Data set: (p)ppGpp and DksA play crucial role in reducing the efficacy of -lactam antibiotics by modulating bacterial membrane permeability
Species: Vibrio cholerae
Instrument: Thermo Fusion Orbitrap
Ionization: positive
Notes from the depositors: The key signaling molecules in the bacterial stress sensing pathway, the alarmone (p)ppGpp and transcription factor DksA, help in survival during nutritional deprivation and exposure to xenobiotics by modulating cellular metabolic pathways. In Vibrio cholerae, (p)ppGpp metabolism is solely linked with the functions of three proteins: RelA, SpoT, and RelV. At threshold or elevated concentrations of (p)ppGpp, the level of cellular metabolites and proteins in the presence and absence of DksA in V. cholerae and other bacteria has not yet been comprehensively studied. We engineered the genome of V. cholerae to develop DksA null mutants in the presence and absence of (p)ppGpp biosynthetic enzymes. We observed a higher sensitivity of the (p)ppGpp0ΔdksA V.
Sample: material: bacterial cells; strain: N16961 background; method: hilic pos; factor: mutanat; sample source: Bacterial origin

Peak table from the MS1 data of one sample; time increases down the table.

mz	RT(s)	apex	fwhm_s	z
780.0306	282	6.3e3	23	-
347.1926	282	6.1e3	9	-
183.0626	283	4.3e4	27	-
568.1746	283	3.9e4	11	-
606.1305	283	3.3e4	7	-
344.0368	283	2.8e4	30	-
360.9946	283	1.8e4	14	-
644.0865	283	1.2e4	9	-
175.0714	283	1.1e4	25	-
307.0648	283	1.1e4	9	-
218.0924	283	7.0e3	28	-
332.0837	283	6.4e3	20	-
145.0761	283	5.7e3	21	-
235.1904	283	5.4e3	14	-
316.0888	285	2.5e4	25	-
246.1449	285	2.1e4	21	-
286.0781	285	1.6e4	25	-
287.1062	285	1.2e4	23	-
546.3060	285	7.4e3	18	-
297.0942	285	7.1e3	18	-
159.0917	287	6.9e4	27	-
162.0761	287	6.7e4	11	-
184.0466	287	3.2e4	25	-
158.0839	287	3.2e4	16	-
888.2383	287	2.7e4	21	-
130.0652	287	1.9e4	16	-
206.1005	287	1.9e4	30	-
151.0489	287	1.5e4	21	-
963.1744	287	1.3e4	18	-
382.0670	287	1.0e4	27	-
133.0990	287	9.4e3	30	-
337.0657	287	8.6e3	23	-
947.1998	287	7.0e3	18	-
205.1183	287	6.3e3	11	-
184.1332	289	4.7e4	9	-
144.0656	289	1.9e4	12	-
313.0893	289	1.7e4	23	-
284.1552	289	1.4e4	18	-
259.0747	289	5.7e3	12	-
721.0635	289	5.6e3	21	-
479.1872	290	9.7e4	9	1
283.0912	290	8.8e4	25	-
276.1079	290	8.2e4	7	-
517.1431	290	6.6e4	11	1
323.0521	290	6.0e4	28	-
272.0991	290	5.8e4	25	1
288.0938	290	5.2e4	23	-
268.1042	290	3.2e4	7	-
135.0302	290	3.1e4	21	-
186.0761	290	3.0e4	7	-
156.0516	290	2.7e4	25	-
138.0550	290	2.4e4	7	-
338.0499	290	2.0e4	25	-
245.0881	290	1.6e4	23	-
358.0994	290	1.6e4	21	-
113.0459	290	1.5e4	30	-
273.0830	290	1.4e4	7	-
289.1254	290	1.4e4	27	-
331.0998	290	1.3e4	25	-
281.0996	290	1.3e4	25	-
343.1480	290	1.3e4	23	-
334.1761	290	1.3e4	21	-
270.0831	290	1.1e4	23	-
826.9441	290	1.1e4	27	-
329.0840	290	9.6e3	21	-
245.1148	290	9.4e3	25	-
332.1200	290	9.0e3	20	-
330.1044	290	8.9e3	18	-
300.1180	290	8.9e3	20	-
386.1532	290	8.4e3	21	-
258.1701	290	8.3e3	30	-
103.0615	290	7.5e3	23	-
148.0605	290	5.9e3	18	-
140.0568	290	5.8e3	20	-
166.0360	290	5.4e3	16	-
300.0939	292	8.6e4	25	-
153.0538	292	6.5e4	23	-
755.0088	292	3.8e4	27	-
644.1061	292	2.0e4	25	-
182.1176	292	1.7e4	29	-
645.0999	292	1.4e4	23	-
284.1436	292	1.4e4	16	-
757.0061	292	1.3e4	25	-
361.0141	292	1.2e4	28	-
598.1966	292	1.1e4	21	-
110.0350	292	9.4e3	23	-
810.9701	292	8.4e3	23	-
284.3822	292	8.3e3	18	-
665.1026	292	8.0e3	23	-
571.1856	292	7.5e3	18	-
394.1975	292	6.5e3	12	-
320.5250	292	6.4e3	18	-
284.0493	292	5.9e3	12	-
962.1710	294	3.2e4	21	-
566.1830	294	2.6e4	21	-
285.3756	294	2.3e4	20	-
282.8310	294	2.2e4	20	-
362.0087	294	1.6e4	27	-
946.1972	294	1.5e4	21	-
321.0471	294	1.0e4	25	-
